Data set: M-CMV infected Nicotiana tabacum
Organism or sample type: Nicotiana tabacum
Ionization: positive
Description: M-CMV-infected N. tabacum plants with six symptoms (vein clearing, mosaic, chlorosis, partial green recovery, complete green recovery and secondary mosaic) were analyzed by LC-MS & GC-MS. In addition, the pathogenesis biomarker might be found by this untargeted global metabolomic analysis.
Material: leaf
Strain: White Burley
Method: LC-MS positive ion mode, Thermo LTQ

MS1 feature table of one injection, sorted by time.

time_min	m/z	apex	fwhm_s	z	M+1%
0.02	265.0	2.1e4	2	-	-
0.02	191.9	1.8e4	2	-	-
0.02	191.1	9.7e3	2	-	-
0.02	364.8	9.2e3	2	-	-
0.26	303.5	1.1e4	6	-	-
0.51	239.1	9.5e3	1	-	-
0.52	252.0	2.9e4	5	-	-
0.52	332.9	2.2e4	3	-	-
0.52	517.2	2.0e4	2	-	-
0.52	585.9	1.6e4	6	-	-
0.52	703.4	1.4e4	3	-	-
0.52	482.0	1.1e4	3	-	-
0.52	266.0	1.0e4	6	-	-
0.52	319.0	9.6e3	2	-	-
0.52	516.1	3.1e4	5	-	-
0.52	347.2	3.1e4	5	-	-
0.52	673.0	2.3e4	5	-	-
0.52	684.5	2.1e4	3	-	-
0.52	445.2	1.6e4	3	-	-
0.52	618.3	1.6e4	2	-	-
0.52	470.8	1.4e4	5	-	-
0.52	878.7	1.4e4	4	-	-
0.52	730.3	1.3e4	5	-	-
0.52	718.1	1.1e4	3	-	-
0.53	305.8	3.4e4	5	-	-
0.53	332.7	3.0e4	2	-	-
0.53	364.1	2.9e4	3	-	-
0.53	458.5	2.4e4	5	-	-
0.53	530.7	2.4e4	3	-	-
0.53	572.3	1.9e4	4	-	-
0.53	709.6	1.9e4	5	-	-
0.53	438.1	1.7e4	5	-	-
0.53	424.7	1.6e4	5	-	-
0.53	544.9	1.6e4	2	-	-
0.53	613.1	1.6e4	3	-	-
0.53	539.9	1.5e4	4	-	-
0.53	538.6	1.5e4	4	-	-
0.53	751.4	1.3e4	5	-	-
0.53	212.2	1.3e4	3	-	-
0.53	803.4	1.3e4	8	-	-
0.53	883.1	1.2e4	3	-	-
0.53	865.5	1.1e4	4	-	-
0.53	428.2	1.1e4	5	-	-
0.53	525.3	1.1e4	3	-	-
0.53	804.1	1.1e4	2	-	-
0.53	275.8	1.1e4	5	-	-
0.53	470.1	1.0e4	3	-	-
0.53	668.5	1.0e4	6	-	-
0.53	850.3	1.0e4	4	-	-
0.53	229.1	1.0e4	3	-	-
0.54	250.0	4.2e4	5	-	-
0.54	497.0	2.6e4	4	-	-
0.54	531.8	2.4e4	2	-	-
0.54	417.7	2.2e4	4	-	-
0.54	767.1	1.9e4	5	-	-
0.54	363.0	1.9e4	5	-	-
0.54	815.9	1.8e4	3	-	-
0.54	255.1	1.7e4	4	-	-
0.54	288.0	1.7e4	4	-	-
0.54	789.2	1.7e4	4	-	-
0.54	620.1	1.5e4	2	-	-
0.54	859.2	1.5e4	6	-	-
0.54	747.3	1.4e4	4	-	-
0.54	518.3	1.4e4	6	-	-
0.54	961.7	1.4e4	3	-	-
0.54	732.9	1.4e4	3	-	-
0.54	729.8	1.4e4	4	-	-
0.54	332.0	1.3e4	5	-	-
0.54	610.8	1.3e4	6	-	-
0.54	757.0	1.3e4	6	-	-
0.54	591.0	1.3e4	2	-	-
0.54	268.2	1.2e4	5	-	-
0.54	771.9	1.2e4	6	-	-
0.54	547.3	1.2e4	5	-	-
0.54	714.4	1.2e4	4	-	-
0.54	479.0	9.2e3	6	-	-
0.55	177.0	5.6e4	4	-	-
0.55	248.0	5.0e4	4	-	-
0.55	401.7	5.0e4	4	-	-
0.55	515.1	4.8e4	4	-	-
0.55	134.0	4.6e4	5	-	-
0.55	416.8	3.8e4	5	-	-
0.55	628.9	3.6e4	2	1	35
0.55	559.9	3.1e4	3	-	-
0.55	528.9	3.0e4	5	-	-
0.55	700.9	2.9e4	3	-	-
0.55	701.9	2.9e4	3	-	-
0.55	203.0	2.8e4	3	-	-
0.55	689.0	2.8e4	3	1	53
0.55	443.1	2.6e4	3	-	-
0.55	543.6	2.4e4	2	-	-
0.55	238.7	2.4e4	2	-	-
0.55	923.0	2.3e4	3	-	-
0.55	288.9	2.3e4	5	-	-
0.55	262.0	2.3e4	4	-	-
0.55	836.7	2.3e4	2	-	-
0.55	554.9	2.3e4	3	-	-
0.55	213.0	2.2e4	6	-	-
0.55	694.1	2.2e4	3	-	-
0.55	687.4	2.2e4	3	-	-
